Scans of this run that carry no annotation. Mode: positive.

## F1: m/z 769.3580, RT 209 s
- 769.3567|100
- 229.1342|20
- 183.1250|15
- 672.3007|12
- 263.1228|11
- 233.1091|9
- 360.1825|9
- 211.1221|9
- 129.0704|8
- 136.0443|7
- 244.1116|7
- 86.0572|7
- 120.0478|6
- 626.2955|6
- 261.1060|5
- 155.0525|5
- 217.1129|5
- 70.0227|5
- 673.3061|5
- 766.4391|5
- 245.1084|5
- 110.0356|4
- 509.2326|4
- 226.0978|4
- 326.1927|3
- 439.2815|3
- 376.1772|3
- 427.2470|3
- 201.1021|3
- 169.1072|3
- 156.0514|3
- 510.3218|3
- 354.1526|3
- 425.2339|3
- 159.0625|3
- 197.1050|2

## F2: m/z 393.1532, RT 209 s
- 120.0475|100
- 129.0702|64
- 393.1544|55
- 86.0567|52
- 110.0356|50
- 84.0402|34
- 318.1513|34
- 70.0232|32
- 275.1080|30
- 341.1541|28
- 284.1149|27
- 136.0432|27
- 280.1170|25
- 338.1365|25
- 116.0364|22
- 203.1314|22
- 390.2437|20
- 183.1242|19
- 107.0137|18
- 253.1498|17
- 130.0320|17
- 266.1035|17
- 132.0501|16
- 201.1013|15
- 159.0648|14
- 229.1312|14
- 211.1203|14
- 340.6649|14
- 155.0528|13
- 229.0982|13
- 271.1119|13
- 217.1122|13
- 157.0790|13
- 231.1025|12
- 391.1998|12
- 102.0169|12

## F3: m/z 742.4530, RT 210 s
- 211.1220|100
- 183.1241|80
- 441.3002|73
- 155.0530|49
- 324.2152|39
- 231.1498|31
- 284.1237|29
- 399.1942|26
- 742.4525|25
- 625.3701|25
- 512.2830|25
- 484.2868|22
- 127.0541|22
- 302.1357|21
- 442.3032|20
- 371.1987|16
- 597.3749|15
- 245.1100|14
- 217.1121|13
- 212.1254|12
- 626.3729|11
- 233.1084|11
- 370.2016|11
- 274.1382|10
- 184.1278|10
- 120.0472|10
- 86.0571|9
- 70.0222|8
- 513.2863|8
- 400.1981|8
- 325.2178|7
- 485.2913|7
- 268.1483|7
- 227.1549|6
- 223.1236|6
- 358.2022|6

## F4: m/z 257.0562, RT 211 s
- 214.0342|100
- 182.0583|59
- 181.0513|34
- 98.9382|32
- 213.0260|26
- 186.0118|25
- 215.0391|18
- 116.9518|12
- 110.0367|11
- 183.0635|11
- 105.0333|11
- 130.0327|10
- 154.0352|10
- 187.0164|8
- 239.0420|6
- 155.0420|5
- 103.0176|5
- 195.0643|5
- 216.0300|5
- 156.0463|5
- 84.0400|5
- 134.9637|5
- 170.0363|5
- 129.0689|5
- 152.9779|4

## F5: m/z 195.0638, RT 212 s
- 138.0352|100
- 195.0634|28
- 110.0361|24
- 123.0096|14
- 83.0204|8
- 109.0043|5
- 154.0445|4

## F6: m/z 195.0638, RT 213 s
- 138.0355|100
- 195.0639|30
- 110.0361|24
- 123.0097|16
- 83.0205|9
- 109.0046|6
- 154.0444|5

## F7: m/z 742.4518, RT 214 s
- 229.1342|100
- 183.1242|71
- 211.1221|66
- 129.0710|33
- 155.0528|32
- 120.0472|31
- 441.2977|31
- 86.0564|27
- 70.0222|27
- 217.1122|24
- 739.3473|23
- 136.0437|23
- 231.1500|23
- 197.1042|19
- 255.0943|19
- 244.1085|18
- 407.2558|18
- 324.2164|17
- 110.0350|17
- 245.1086|17
- 512.2844|17
- 342.2227|16
- 399.1940|16
- 484.2850|16
- 284.1262|14
- 227.0950|14
- 629.3239|14
- 740.3470|13
- 263.1211|13
- 218.1158|13
- 302.1363|12
- 212.1239|12
- 127.0538|12
- 485.2864|12
- 625.3713|11
- 283.0890|11

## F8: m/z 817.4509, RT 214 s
- 814.4385|100
- 229.1356|64
- 211.1220|54
- 817.4453|41
- 183.1251|38
- 815.4394|37
- 491.2840|36
- 360.1806|35
- 136.0442|35
- 631.3445|34
- 197.1052|31
- 169.1070|27
- 86.0566|26
- 120.0473|26
- 560.3075|24
- 187.0819|22
- 263.1248|20
- 129.0687|19
- 326.1984|17
- 70.0224|17
- 127.0531|16
- 492.2856|15
- 342.2241|15
- 473.2648|14
- 155.0550|14
- 159.0839|14
- 295.1504|14
- 258.1243|13
- 701.3569|13
- 244.1106|12
- 245.1134|12
- 226.0981|12
- 171.0496|12
- 255.0938|12
- 439.2863|12
- 561.3071|12

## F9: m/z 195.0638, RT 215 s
- 138.0352|100
- 195.0636|26
- 110.0361|21
- 123.0094|15
- 83.0206|7
- 109.0045|5
- 139.0393|4

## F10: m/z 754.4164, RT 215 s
- 183.1240|100
- 385.1773|56
- 413.1741|48
- 342.2261|45
- 211.1216|43
- 266.0960|37
- 510.2311|18
- 217.1113|15
- 595.3226|15
- 229.1339|14
- 184.1268|13
- 343.2297|12
- 386.1809|12
- 414.1746|12
- 70.0221|11
- 330.2057|11
- 120.0472|9
- 623.3184|9
- 129.0712|8
- 86.0570|8
- 245.1083|6
- 538.2975|6
- 399.2513|6
- 136.0453|6
- 511.2384|6
- 245.1677|5
- 596.3287|5
- 230.1372|5
- 238.0972|5
- 263.1205|5
- 267.0981|4
- 110.0362|4
- 482.2341|4

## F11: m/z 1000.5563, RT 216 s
- 1000.5579|100
- 593.3648|47
- 365.2080|32
- 337.2111|29
- 229.1343|22
- 772.4050|15
- 594.3674|12
- 233.1101|7
- 183.1236|7
- 740.4440|7
- 773.4166|7
- 155.0524|7
- 366.2102|6
- 261.1055|6
- 408.1836|6
- 211.1202|5
- 505.2398|5
- 245.1104|5
- 120.0464|5
- 136.0441|5
- 744.4024|5
- 252.1160|5
- 528.2756|4
- 338.2141|4
- 255.0957|4
- 263.1210|4
- 217.1118|3
- 512.2881|3
- 741.4362|3
- 439.2884|3
- 473.2772|3
- 173.0658|3
- 240.1493|3
- 506.2414|3
- 595.3745|3
- 745.4068|3

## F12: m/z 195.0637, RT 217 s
- 138.0354|100
- 110.0362|28
- 195.0640|27
- 123.0099|19
- 83.0202|7
- 154.0441|5
- 109.0041|4

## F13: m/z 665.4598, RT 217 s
- 211.1220|100
- 342.2263|76
- 183.1243|75
- 229.1345|30
- 86.0571|28
- 665.4612|28
- 129.0703|28
- 324.2152|20
- 136.0449|15
- 212.1255|14
- 343.2300|14
- 70.0219|13
- 110.0364|10
- 184.1275|9
- 326.1941|9
- 245.1671|9
- 421.2709|8
- 120.0476|8
- 306.2047|8
- 439.2853|7
- 552.3746|7
- 338.1967|7
- 84.0415|7
- 217.1128|7
- 230.1399|6
- 227.1550|5
- 199.1573|5
- 159.0490|5
- 451.2846|5
- 455.3193|5
- 506.3650|5
- 197.1054|4
- 155.0533|4

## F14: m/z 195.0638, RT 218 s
- 138.0356|100
- 195.0639|30
- 110.0364|28
- 123.0098|18
- 83.0201|8
- 109.0046|5
- 154.0456|4

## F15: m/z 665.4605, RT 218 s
- 211.1223|100
- 183.1243|93
- 229.1340|79
- 342.2271|78
- 665.4597|25
- 129.0703|24
- 136.0449|22
- 343.2291|19
- 86.0566|19
- 324.2159|18
- 70.0229|18
- 322.1632|17
- 212.1261|15
- 245.1676|13
- 110.0357|13
- 230.1371|12
- 84.0414|12
- 184.1285|11
- 120.0474|10
- 217.1108|10
- 308.1826|7
- 187.0473|7
- 155.0529|7
- 439.2848|6
- 552.3685|6
- 159.0518|6
- 306.2042|6
- 534.3591|5
- 455.3169|5
- 244.1104|5
- 421.2740|5
- 197.1050|4
- 326.1905|4
- 435.2511|4
- 663.3365|4
- 407.2518|4

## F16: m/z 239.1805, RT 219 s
- 98.9383|100
- 116.9517|47
- 134.9656|16
- 105.0356|10
- 95.0468|7
- 147.0874|7
- 139.9711|6
- 109.0670|6
- 110.0375|6
- 152.9774|6
- 123.0462|5
- 84.0406|4

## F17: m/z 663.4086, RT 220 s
- 229.1343|100
- 322.1628|27
- 183.1243|23
- 230.1377|13
- 70.0221|12
- 211.1217|7
- 239.1200|7
- 323.1656|5
- 342.2263|4
- 439.2822|4

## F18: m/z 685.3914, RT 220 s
- 685.3908|100
- 572.3035|28
- 573.3060|8
- 229.1342|7
- 475.2471|4
- 429.2397|3
- 461.2690|3
- 183.1233|2
- 120.0464|2
- 70.0225|2
- 574.3090|2
- 211.1235|2
- 348.1805|1
- 457.2358|1
- 217.1111|1
- 129.0695|1

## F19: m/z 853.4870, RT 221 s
- 183.1240|100
- 413.1743|71
- 385.1782|57
- 266.0960|36
- 211.1225|36
- 510.2300|36
- 595.3220|35
- 623.3182|34
- 441.3007|27
- 229.1351|25
- 324.2141|23
- 414.1786|19
- 386.1824|17
- 217.1135|15
- 231.1491|14
- 624.3231|14
- 596.3245|12
- 184.1272|10
- 482.2372|10
- 442.3045|9
- 70.0225|8
- 736.4057|8
- 511.2341|6
- 326.1945|6
- 325.2176|5
- 625.3267|5
- 296.2191|5
- 155.0520|5
- 419.2205|5
- 701.3505|5
- 267.1000|4

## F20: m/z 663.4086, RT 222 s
- 229.1342|100
- 322.1632|27
- 183.1240|21
- 230.1379|14
- 70.0221|12
- 211.1220|8
- 129.0698|7
- 239.1200|6
- 323.1642|5
- 136.0440|5

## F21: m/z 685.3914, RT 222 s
- 685.3910|100
- 572.3027|33
- 229.1335|11
- 573.3053|9
- 129.0695|7
- 183.1239|6
- 120.0470|6
- 86.0574|5
- 475.2483|5
- 110.0369|4
- 461.2685|4
- 429.2414|4
- 211.1215|4
- 348.1805|3
- 189.0625|3
- 263.1194|3
- 70.0219|3
- 230.1371|3
- 136.0438|2
- 171.0501|2
- 574.3156|2
- 115.0508|2
- 84.0422|2
- 226.0974|2
- 169.1074|2
- 245.1116|2
- 170.0331|2
- 244.1093|2
- 251.1230|2
- 462.2738|2
- 306.1430|2
- 226.1322|2
- 187.0835|2
- 197.1041|2
- 342.1707|2
- 169.0703|1

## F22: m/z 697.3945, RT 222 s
- 183.1242|100
- 211.1216|73
- 469.2379|31
- 326.1949|24
- 372.1825|22
- 229.1344|19
- 86.0567|18
- 70.0220|18
- 184.1281|14
- 257.1112|13
- 116.0366|11
- 120.0484|10
- 212.1260|9
- 470.2402|9
- 376.2124|8
- 129.0700|8
- 244.1122|6
- 327.1981|6
- 231.0942|6
- 110.0366|5
- 441.2444|5
- 344.1855|5
- 324.2160|5
- 201.1128|5
- 554.3301|5
- 217.1098|5
- 155.0521|5
- 230.1357|5
- 170.0333|4
- 136.0443|4
- 467.2617|4

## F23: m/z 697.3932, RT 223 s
- 183.1239|100
- 211.1212|79
- 229.1347|36
- 326.1942|29
- 469.2370|27
- 86.0568|24
- 70.0228|24
- 120.0473|18
- 372.1807|18
- 184.1262|17
- 129.0713|17
- 116.0364|13
- 136.0445|13
- 470.2401|12
- 257.1142|12
- 84.0402|11
- 110.0368|11
- 212.1213|11
- 376.2148|10
- 217.1132|10
- 173.0645|10
- 279.1583|10
- 695.3597|9
- 155.0525|9
- 263.1200|9
- 694.3660|8
- 244.1111|8
- 245.1113|8
- 189.0606|7
- 582.3286|7
- 169.1071|7
- 115.0536|7
- 127.0532|6
- 230.1393|6
- 261.1425|6
- 324.2175|6

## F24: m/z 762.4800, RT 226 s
- 229.1342|100
- 183.1240|53
- 421.2361|29
- 211.1222|16
- 70.0222|14
- 230.1377|13
- 439.2843|13
- 86.0568|10
- 324.1770|9
- 506.3293|7
- 422.2386|7
- 184.1286|6
- 534.3315|6
- 393.2378|5
- 129.0703|5
- 535.3278|5
- 120.0469|5

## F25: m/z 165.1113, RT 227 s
- 122.0509|100
- 121.0420|67
- 123.0579|37
- 165.1112|30
- 120.0467|27
- 130.0339|22
- 94.0280|15
- 150.0864|13
- 135.0594|13
- 91.0160|10
- 107.0244|8
- 108.0125|8
- 139.0924|8
- 96.0305|8
- 109.0430|6
- 124.0572|6
- 119.0280|5
- 149.0791|5

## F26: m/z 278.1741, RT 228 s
- 191.0613|100
- 218.0874|67
- 117.0358|65
- 233.1121|62
- 205.0779|58
- 105.0338|56
- 91.0158|45
- 155.0570|40
- 179.0593|39
- 203.0626|39
- 204.0697|35
- 178.0519|31
- 192.0669|29
- 278.1739|26
- 129.0377|23
- 217.0800|16
- 115.0200|16
- 193.0759|15
- 219.0913|13
- 141.0395|10
- 234.1158|10
- 206.0816|9
- 190.0530|8
- 84.0412|7
- 118.0395|7
- 153.0409|6
- 103.0179|6
- 156.0606|5
- 180.0633|5
- 106.0377|5
- 231.0959|4
- 207.0925|4
- 128.0294|4

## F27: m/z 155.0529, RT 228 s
- 130.0328|100
- 155.0532|25
- 82.0248|17
- 70.0218|15
- 142.9728|9
- 127.0554|9
- 85.0011|9
- 103.0180|8
- 72.8936|7
- 131.0383|7
- 109.0419|7
- 153.0418|6
- 117.0266|5
- 98.0224|5
- 132.9286|5
- 116.9664|5

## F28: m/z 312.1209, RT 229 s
- 185.0459|100
- 167.0337|41
- 213.0435|30
- 186.0482|19
- 195.0321|13
- 110.0358|10
- 130.0333|9
- 84.0405|7
- 266.1107|6
- 86.0568|5
- 214.0508|5
- 140.0184|5
- 98.9387|4
- 120.0475|4
- 168.0349|4

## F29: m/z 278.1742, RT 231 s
- 191.0612|100
- 218.0873|65
- 117.0358|64
- 233.1121|60
- 105.0338|57
- 205.0779|52
- 91.0158|47
- 179.0596|37
- 155.0570|37
- 203.0628|36
- 204.0698|33
- 178.0522|32
- 192.0668|27
- 278.1736|23
- 129.0377|23
- 115.0199|17
- 193.0763|15
- 219.0907|14
- 217.0792|13
- 206.0819|10
- 234.1158|10
- 141.0391|9
- 190.0526|8
- 84.0412|8
- 153.0410|7
- 118.0389|6
- 156.0602|5
- 231.0958|5
- 103.0181|5
- 128.0307|5
- 92.0191|5
- 180.0636|5
- 207.0943|4
- 106.0372|4

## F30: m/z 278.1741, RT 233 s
- 191.0614|100
- 218.0873|63
- 117.0359|61
- 233.1119|57
- 205.0780|50
- 105.0338|47
- 91.0155|44
- 155.0571|35
- 203.0628|33
- 204.0702|33
- 179.0599|32
- 178.0520|31
- 192.0667|27
- 278.1736|23
- 129.0378|23
- 115.0199|15
- 193.0764|13
- 217.0802|12
- 219.0910|11
- 234.1163|9
- 141.0394|9
- 84.0412|8
- 118.0395|7
- 206.0817|7
- 190.0543|7
- 103.0177|6
- 106.0380|5
- 156.0601|5
- 153.0408|5
- 231.0970|4
- 180.0628|4

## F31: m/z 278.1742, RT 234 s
- 191.0611|100
- 218.0878|68
- 117.0360|60
- 233.1121|55
- 205.0781|54
- 105.0340|52
- 91.0156|51
- 203.0625|39
- 155.0571|38
- 204.0697|38
- 179.0593|35
- 178.0520|34
- 192.0672|29
- 129.0377|25
- 278.1745|22
- 115.0203|16
- 193.0767|15
- 217.0789|15
- 219.0910|13
- 141.0396|11
- 206.0814|9
- 103.0179|9
- 84.0413|9
- 234.1164|8
- 190.0527|7
- 128.0295|5
- 92.0197|5
- 231.0972|5
- 153.0403|5
- 180.0630|5
- 118.0395|5
- 156.0613|5
- 207.0932|4
- 106.0376|4
- 202.0547|4

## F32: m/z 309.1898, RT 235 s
- 309.1895|100
- 110.0368|29
- 120.0475|15
- 70.0212|11
- 98.9389|10
- 129.0690|10
- 307.1434|10
- 84.0407|9
- 155.0513|9
- 116.9519|7
- 176.0901|6
- 93.0313|6
- 167.0663|5
- 291.1540|5
- 136.0407|5
- 165.0734|5
- 219.1007|5
- 245.0036|4
- 134.9653|4
- 173.1065|4
- 149.0761|4
- 160.9951|4
- 121.0704|4
- 264.1476|4
- 86.0550|4
- 146.0529|4
- 188.0941|4
- 271.0511|4
- 91.0150|4
- 161.1097|4
- 115.0515|4
- 223.0694|3

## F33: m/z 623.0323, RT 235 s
- 540.0031|100
- 623.0315|85
- 477.9842|42
- 558.0146|35
- 475.9882|23
- 393.9623|23
- 455.9814|18
- 413.9688|16
- 415.9642|15
- 331.9416|14
- 351.9489|9
- 541.0070|9
- 289.9286|8
- 457.9800|6
- 373.9549|5
- 395.9571|4
- 353.9428|4
- 269.9197|4
- 290.9130|4
- 125.9594|4
- 478.9799|4

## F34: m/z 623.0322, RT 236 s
- 540.0036|100
- 623.0316|85
- 477.9840|39
- 558.0146|33
- 475.9884|24
- 393.9623|23
- 455.9821|20
- 331.9417|13
- 413.9692|13
- 415.9652|13
- 351.9490|9
- 541.0053|9
- 289.9283|7
- 457.9769|7
- 353.9454|5
- 395.9574|5
- 269.9192|4
- 329.9453|4
- 290.9122|4

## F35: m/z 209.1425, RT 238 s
- 125.0745|100
- 209.1427|16
- 82.0122|15
- 167.0909|13
- 126.0779|5

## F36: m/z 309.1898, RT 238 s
- 309.1893|100
- 110.0364|20
- 207.1638|16
- 120.0464|15
- 84.0407|14
- 98.9387|12
- 231.1043|11
- 155.0509|10
- 116.9519|10
- 183.0884|9
- 112.0521|9
- 70.0218|8
- 81.0311|8
- 307.1457|8
- 209.0565|6
- 139.0541|6
- 175.0924|6
- 159.0644|6
- 96.0403|6
- 289.1123|5
- 207.1272|5
- 165.0271|5
- 201.0633|5
- 268.1587|5

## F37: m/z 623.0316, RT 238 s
- 540.0032|100
- 623.0310|79
- 477.9839|39
- 558.0157|30
- 475.9886|23
- 393.9617|23
- 455.9810|18
- 413.9686|15
- 415.9655|13
- 331.9410|12
- 541.0057|10
- 351.9495|9
- 289.9286|7
- 457.9770|6
- 353.9473|5
- 291.9249|5
- 269.9189|4
- 395.9581|4
- 290.9128|4
- 125.9590|4
- 287.9323|4

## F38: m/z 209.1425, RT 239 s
- 125.0746|100
- 209.1424|17
- 167.0902|15
- 82.0121|15
- 126.0782|5

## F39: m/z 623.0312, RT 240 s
- 540.0034|100
- 623.0319|83
- 477.9840|38
- 558.0149|33
- 393.9612|23
- 475.9890|21
- 455.9820|19
- 413.9692|14
- 415.9641|13
- 331.9409|12
- 351.9497|10
- 541.0063|8
- 457.9774|6
- 289.9274|6
- 373.9560|5
- 125.9582|5
- 290.9119|5
- 353.9461|5
- 269.9194|5
- 395.9589|4
- 311.9334|4
- 352.9319|4

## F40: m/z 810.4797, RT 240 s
- 229.1341|100
- 183.1244|41
- 469.2393|37
- 230.1386|18
- 439.2835|13
- 372.1805|11
- 86.0564|10
- 211.1204|10
- 440.2827|8
- 582.3307|7
- 470.2430|6
- 554.3328|6
- 184.1272|5
- 343.1707|5
- 129.0698|5
- 441.2415|5
- 373.1887|5
- 70.0228|4
- 344.1820|4

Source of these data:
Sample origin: Paenibacillus
MS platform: impact HD
Treatment: coffee extract
Medium: Nutrient Broth
Material: bacterial culture extract
Time: 96 h
Title: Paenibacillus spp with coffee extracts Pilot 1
